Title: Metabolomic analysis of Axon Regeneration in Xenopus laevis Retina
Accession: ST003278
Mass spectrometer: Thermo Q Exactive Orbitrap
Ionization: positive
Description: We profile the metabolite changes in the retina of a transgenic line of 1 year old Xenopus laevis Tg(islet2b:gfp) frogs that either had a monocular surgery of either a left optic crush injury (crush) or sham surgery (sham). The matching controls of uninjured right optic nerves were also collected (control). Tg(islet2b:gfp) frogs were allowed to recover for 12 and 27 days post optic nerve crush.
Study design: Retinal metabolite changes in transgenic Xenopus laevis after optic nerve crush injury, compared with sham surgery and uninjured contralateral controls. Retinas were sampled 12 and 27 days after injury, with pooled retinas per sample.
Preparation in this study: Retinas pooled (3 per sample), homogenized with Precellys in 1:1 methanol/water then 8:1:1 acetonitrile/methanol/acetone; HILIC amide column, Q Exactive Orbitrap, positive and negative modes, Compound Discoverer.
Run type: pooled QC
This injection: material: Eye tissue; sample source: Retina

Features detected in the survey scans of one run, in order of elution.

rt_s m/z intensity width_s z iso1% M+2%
79 433.2035 1.6e5 4 - - -
79 386.2374 1.5e5 4 - - -
79 430.2636 1.5e5 4 - - -
79 127.1229 1.5e5 5 - - -
79 446.2947 1.5e5 6 - - -
79 674.5030 1.5e5 4 1 40 -
79 474.2898 1.5e5 5 - - -
79 490.3208 1.5e5 5 - - -
79 202.1798 1.4e5 4 - - -
79 400.3047 1.4e5 4 - - -
79 569.2923 1.4e5 4 - - -
79 89.0600 1.4e5 4 - - -
79 106.0653 1.4e5 8 - - -
79 405.0524 1.4e5 8 - - -
79 669.4166 1.3e5 5 - - -
79 659.3517 1.3e5 4 - - -
79 158.1536 1.3e5 4 - - -
79 308.2425 1.3e5 4 - - -
79 417.2084 1.2e5 5 - - -
79 434.2657 1.2e5 5 - - -
79 71.0821 1.2e5 4 - - -
79 475.2500 1.2e5 5 - - -
79 368.2268 1.2e5 4 - - -
79 466.4090 1.2e5 5 - - -
79 452.3930 1.1e5 4 - - -
79 130.1589 1.1e5 4 - - -
79 702.5345 1.1e5 4 - - -
79 526.3576 1.1e5 4 - - -
79 547.2784 1.1e5 4 - - -
79 97.0764 1.1e5 5 - - -
79 477.2293 9.5e4 9 - - -
79 495.0892 8.3e4 13 - - -
79 496.4192 8.3e4 5 - - -
79 540.4452 7.9e4 6 - - -
79 533.3642 7.8e4 7 - - -
80 437.2344 7.3e5 5 1 17 -
80 327.2002 2.6e5 5 - - -
80 470.2947 2.3e5 8 - - -
80 385.2530 1.9e5 6 - - -
80 341.2272 1.9e5 7 - - -
80 370.2424 1.7e5 6 - - -
80 413.2842 1.5e5 7 - - -
80 414.2685 1.1e5 8 - - -
80 516.3002 1.1e5 12 - - -
80 796.5392 1.0e5 6 - - -
80 477.2641 9.4e4 8 - - -
80 528.3361 8.8e4 10 - - -
80 484.3104 8.4e4 4 - - -
80 660.4871 8.3e4 9 - - -
80 521.2900 8.2e4 7 - - -
80 429.2793 8.0e4 14 - - -
80 458.2945 7.7e4 9 - - -
80 369.2583 7.4e4 7 - - -
80 572.3621 7.4e4 12 - - -
84 173.0781 4.4e5 4 - - -
84 123.0552 3.1e5 4 - - -
84 118.0863 2.6e5 4 - - -
84 132.0030 2.3e5 4 - - -
84 390.2576 1.0e5 9 - - -
89 79.9902 7.4e5 4 - - -
89 146.1172 5.7e5 4 - - -
89 105.1105 5.6e5 4 - - -
89 88.1124 5.1e5 4 - - -
89 437.2134 4.1e5 4 - - -
89 167.1538 2.8e5 4 - - -
89 87.1001 2.1e5 4 - - -
89 514.3207 2.0e5 4 1 19 -
89 349.1612 1.6e5 4 - - -
89 118.0862 1.6e5 4 - - -
89 87.0920 1.2e5 4 - - -
89 106.0458 1.2e5 4 - - -
89 155.1441 1.1e5 4 - - -
89 587.2728 1.1e5 4 1 24 -
89 322.1333 1.1e5 4 - - -
89 367.1543 9.4e4 4 - - -
89 631.2990 9.4e4 4 - - -
89 685.3901 9.0e4 4 - - -
89 641.3644 8.7e4 4 - - -
89 69.0453 8.1e4 4 - - -
89 256.2626 7.7e4 4 - - -
89 571.2991 7.3e4 4 - - -
89 119.1178 7.1e4 4 - - -
97 437.2343 9.6e5 4 1 18 -
97 321.1300 8.1e5 3 1 12 9
97 195.1222 8.0e5 5 1 9 -
97 277.1040 6.8e5 3 1 12 -
97 263.0880 6.4e5 5 1 16 -
97 497.2342 5.2e5 3 1 21 2
97 282.3146 4.9e5 4 1 16 10
97 393.1872 4.5e5 4 1 17 -
97 167.1538 4.5e5 4 1 9 -
97 437.2134 4.3e5 3 1 16 -
97 620.4348 4.2e5 5 1 38 8
97 233.0779 3.3e5 3 - - -
97 377.2133 3.3e5 4 1 14 -
97 333.1872 2.8e5 4 - - -
97 346.3092 2.6e5 5 1 36 -
97 481.2396 2.4e5 4 1 22 -
97 421.2393 2.4e5 4 1 19 -
97 203.1749 2.4e5 3 - - -
97 118.0862 2.2e5 4 - - -
97 393.2847 2.2e5 4 1 32 -
97 173.0780 2.1e5 5 - - -
97 548.3622 2.0e5 5 1 23 -
97 273.1663 1.9e5 4 - - -
97 318.2781 1.9e5 4 1 27 -
97 400.2892 1.8e5 5 1 24 -
97 326.3770 1.8e5 4 1 28 -
97 597.3380 1.7e5 3 1 38 -
97 631.2989 1.6e5 3 - - -
97 155.1441 1.5e5 4 - - -
97 312.2886 1.5e5 3 - - -
97 132.1016 1.5e5 4 - - -
97 553.3116 1.5e5 3 1 37 -
97 144.9818 1.4e5 3 - - -
97 742.4478 1.4e5 5 1 57 -
97 342.3357 1.4e5 3 - - -
97 430.2422 1.4e5 5 1 23 92
97 641.3641 1.3e5 3 1 52 -
97 537.3379 1.3e5 4 - - -
97 570.4556 1.3e5 5 1 27 -
97 512.4142 1.3e5 5 1 30 -
97 493.3120 1.3e5 4 - - -
97 348.3250 1.3e5 4 1 24 -
97 454.3722 1.2e5 4 - - -
97 296.2937 1.2e5 3 - - -
97 371.0911 1.2e5 3 - - -
97 556.4401 1.2e5 5 1 41 -
97 444.3150 1.1e5 6 - - -
97 525.2657 1.1e5 3 - - -
97 414.3353 1.1e5 3 - - -
97 484.3828 1.0e5 4 - - -
97 160.1328 1.0e5 4 - - -
97 465.2663 1.0e5 4 - - -
97 116.1070 1.0e5 3 - - -
97 614.4818 1.0e5 5 1 44 -
97 528.4089 1.0e5 5 - - -
97 519.2761 1.0e5 4 - - -
97 527.2730 9.7e4 3 - - -
97 675.3246 9.6e4 3 - - -
97 440.3567 9.5e4 5 - - -
97 685.3901 9.1e4 4 - - -
97 398.2400 9.0e4 6 - - -
97 719.3511 8.8e4 4 - - -
97 488.3416 8.8e4 5 - - -
97 571.2988 8.5e4 3 - - -
97 119.1178 8.5e4 4 - - -
97 394.3514 7.9e4 5 - - -
97 483.2466 7.8e4 4 - - -
97 581.3639 7.7e4 3 - - -
97 173.1069 7.7e4 4 - - -
97 400.3044 7.7e4 3 - - -
97 285.3271 7.6e4 5 - - -
97 579.2759 7.5e4 3 - - -
97 368.3511 7.5e4 4 - - -
97 434.2654 7.4e4 5 - - -
97 338.2597 7.3e4 5 - - -
97 153.1382 7.3e4 4 - - -
97 251.1845 7.3e4 5 - - -
97 586.4506 7.2e4 5 - - -
97 477.3419 7.1e4 6 - - -
98 113.1073 7.8e5 4 1 9 -
98 79.9902 7.7e5 3 - - -
98 88.1124 6.8e5 3 - - -
98 300.3251 6.7e5 4 1 21 -
98 239.1481 6.5e5 4 1 10 -
98 558.3467 6.3e5 4 1 26 -
98 180.0585 5.7e5 3 1 10 -
98 576.4087 5.7e5 4 - - -
98 504.3361 5.6e5 5 1 32 -
98 532.3826 5.5e5 4 1 33 -
98 360.3612 5.5e5 4 1 27 -
98 133.0758 5.2e5 4 1 11 -
98 318.2912 4.9e5 4 1 16 32
98 610.3697 4.8e5 4 1 35 28
98 233.2005 4.5e5 4 1 18 -
98 481.2603 4.3e5 5 1 23 -
98 324.1501 4.2e5 4 - - -
98 566.3435 4.2e5 5 1 30 34
98 654.3957 4.0e5 4 1 31 25
98 514.3206 3.9e5 4 1 25 -
98 198.0972 3.6e5 4 - - -
98 488.3565 3.4e5 4 1 41 -
98 125.1072 3.2e5 4 - - -
98 698.4218 3.0e5 4 1 35 28
98 522.3176 2.9e5 4 1 31 44
98 352.1812 2.8e5 4 1 15 -
98 664.4607 2.7e5 5 - - -
98 460.2678 2.6e5 4 1 30 -
98 100.1123 2.5e5 4 - - -
98 283.1742 2.4e5 4 1 16 -
98 483.1639 2.3e5 4 1 30 -
98 421.3159 2.3e5 4 1 22 -
98 526.4297 2.2e5 4 - - -
98 81.0452 2.2e5 4 - - -
98 440.4084 2.1e5 4 1 27 -
98 228.2679 2.1e5 4 - - -
98 708.4868 2.1e5 4 1 43 -
98 141.1382 2.1e5 4 - - -
98 132.0030 2.0e5 4 - - -
